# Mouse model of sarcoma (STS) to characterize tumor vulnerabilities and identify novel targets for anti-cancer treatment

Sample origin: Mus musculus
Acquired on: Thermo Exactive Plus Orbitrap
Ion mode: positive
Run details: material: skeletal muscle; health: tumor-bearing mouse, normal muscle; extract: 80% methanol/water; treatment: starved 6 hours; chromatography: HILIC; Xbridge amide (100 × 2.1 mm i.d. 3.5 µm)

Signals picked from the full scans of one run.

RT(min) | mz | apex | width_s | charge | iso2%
2.36 | 292.193 | 5.9e5 | 6 | 2 | -
2.36 | 124.059 | 5.7e5 | 21 | - | -
2.42 | 114.066 | 5.9e5 | 45 | - | -
2.44 | 338.342 | 8.1e6 | 13 | 1 | 3
2.44 | 112.896 | 6.0e5 | 14 | - | -
2.50 | 101.060 | 2.7e6 | 7 | - | -
2.50 | 526.362 | 7.6e5 | 8 | 2 | -
2.52 | 371.316 | 1.0e8 | 13 | 1 | 3
2.52 | 388.342 | 1.6e7 | 13 | 1 | 3
2.52 | 364.358 | 2.7e6 | 13 | 1 | 4
2.52 | 416.374 | 1.8e6 | 18 | 1 | -
2.54 | 259.191 | 5.3e6 | 13 | 1 | 1
2.54 | 129.055 | 3.5e6 | 13 | 1 | -
2.54 | 111.044 | 1.9e6 | 13 | 1 | -
2.54 | 83.049 | 1.7e6 | 13 | 1 | -
2.54 | 147.065 | 1.5e6 | 13 | 1 | -
2.54 | 241.180 | 1.4e6 | 13 | 1 | -
2.54 | 354.337 | 8.6e5 | 12 | 1 | -
2.58 | 393.298 | 2.9e6 | 11 | 1 | -
2.58 | 409.272 | 2.4e6 | 12 | 1 | 7
2.58 | 112.896 | 9.7e5 | 8 | - | -
2.60 | 453.405 | 6.3e5 | 10 | 1 | -
2.64 | 577.519 | 6.3e5 | 6 | 1 | -
2.68 | 426.358 | 6.1e7 | 6 | 1 | -
2.68 | 424.342 | 5.8e7 | 6 | 1 | -
2.68 | 428.375 | 8.5e6 | 6 | 1 | 4
2.68 | 452.374 | 3.8e6 | 5 | 1 | -
2.68 | 454.390 | 2.1e6 | 5 | 1 | -
2.68 | 143.118 | 2.1e6 | 5 | - | -
2.68 | 448.342 | 2.0e6 | 5 | 1 | -
2.68 | 114.091 | 1.3e6 | 5 | - | -
2.68 | 627.535 | 1.1e6 | 6 | 1 | 11
2.68 | 450.358 | 1.1e6 | 5 | 1 | -
2.68 | 117.102 | 8.6e5 | 5 | - | -
2.68 | 404.222 | 8.2e5 | 5 | 1 | -
2.68 | 100.076 | 6.8e5 | 5 | - | -
2.68 | 412.342 | 6.5e5 | 4 | 1 | -
2.68 | 414.358 | 6.0e5 | 5 | 1 | -
2.70 | 400.342 | 5.2e7 | 5 | 1 | 3
2.70 | 398.327 | 2.3e7 | 5 | 1 | -
2.70 | 422.327 | 4.5e6 | 5 | 1 | 5
2.70 | 243.183 | 3.0e6 | 11 | 2 | -
2.70 | 89.071 | 2.6e6 | 5 | - | -
2.70 | 384.772 | 1.5e6 | 5 | 2 | -
2.70 | 131.082 | 9.6e5 | 6 | 1 | -
2.70 | 485.359 | 8.2e5 | 7 | 1 | -
2.70 | 836.543 | 7.8e5 | 6 | 1 | -
2.70 | 386.327 | 5.7e5 | 5 | 1 | -
2.72 | 123.055 | 1.6e8 | 6 | 1 | -
2.72 | 124.059 | 1.1e7 | 6 | 1 | -
2.72 | 396.311 | 8.5e6 | 6 | 1 | -
2.72 | 239.149 | 6.5e6 | 7 | 1 | -
2.72 | 195.123 | 3.6e6 | 7 | 1 | -
2.72 | 256.176 | 1.1e6 | 7 | 1 | -
2.74 | 372.311 | 1.2e7 | 6 | 1 | 3
2.74 | 300.202 | 2.7e6 | 7 | 1 | 4
2.74 | 283.175 | 2.1e6 | 7 | 1 | -
2.74 | 394.295 | 9.3e5 | 6 | 1 | -
2.76 | 370.295 | 1.1e7 | 6 | 1 | -
2.76 | 568.340 | 3.5e6 | 9 | 1 | -
2.76 | 312.327 | 2.1e6 | 15 | 1 | 2
2.76 | 344.228 | 1.6e6 | 7 | 1 | 3
2.76 | 173.075 | 6.6e5 | 6 | - | -
2.78 | 544.340 | 3.4e6 | 9 | 1 | -
2.78 | 298.097 | 7.1e5 | 6 | 1 | -
2.80 | 227.176 | 3.1e6 | 7 | 1 | -
2.80 | 480.345 | 1.0e6 | 7 | 1 | -
2.81 | 368.280 | 4.6e6 | 6 | 1 | -
2.81 | 372.320 | 7.6e5 | 5 | - | -
2.83 | 520.340 | 9.9e6 | 11 | 1 | -
2.83 | 466.330 | 2.9e6 | 8 | 1 | 4
2.83 | 464.314 | 2.6e6 | 6 | 1 | -
2.83 | 526.293 | 2.5e6 | 6 | 1 | -
2.83 | 184.074 | 7.6e5 | 18 | - | -
2.85 | 502.293 | 1.0e6 | 7 | 1 | -
2.87 | 344.280 | 2.7e6 | 7 | 1 | -
2.89 | 438.298 | 3.4e6 | 8 | - | -
2.91 | 522.356 | 7.2e6 | 13 | 1 | -
2.93 | 524.371 | 4.8e7 | 8 | 1 | 5
2.93 | 811.424 | 4.2e6 | 9 | 1 | 38
2.93 | 342.265 | 9.6e5 | 7 | - | -
2.93 | 510.355 | 8.8e5 | 7 | - | -
2.93 | 422.186 | 7.3e5 | 8 | - | -
2.95 | 442.354 | 9.1e5 | 8 | - | -
2.97 | 496.340 | 6.8e7 | 8 | 1 | 4
2.97 | 72.079 | 3.5e6 | 9 | - | -
2.97 | 518.323 | 7.0e5 | 7 | - | -
2.99 | 388.254 | 1.1e7 | 14 | 1 | -
2.99 | 388.193 | 6.2e6 | 14 | - | -
2.99 | 388.276 | 1.9e6 | 5 | - | -
2.99 | 508.377 | 1.1e6 | 9 | - | -
2.99 | 387.974 | 1.0e6 | 14 | - | -
2.99 | 883.558 | 6.8e5 | 7 | 1 | -
3.01 | 104.107 | 1.1e6 | 7 | - | -
3.01 | 387.979 | 9.2e5 | 14 | - | -
3.02 | 388.227 | 2.3e9 | 14 | 1 | 4
3.02 | 72.079 | 3.9e6 | 6 | 1 | -
3.02 | 97.056 | 3.6e6 | 14 | - | -
3.02 | 72.080 | 3.6e6 | 10 | 1 | -
3.02 | 97.306 | 1.6e6 | 12 | - | -
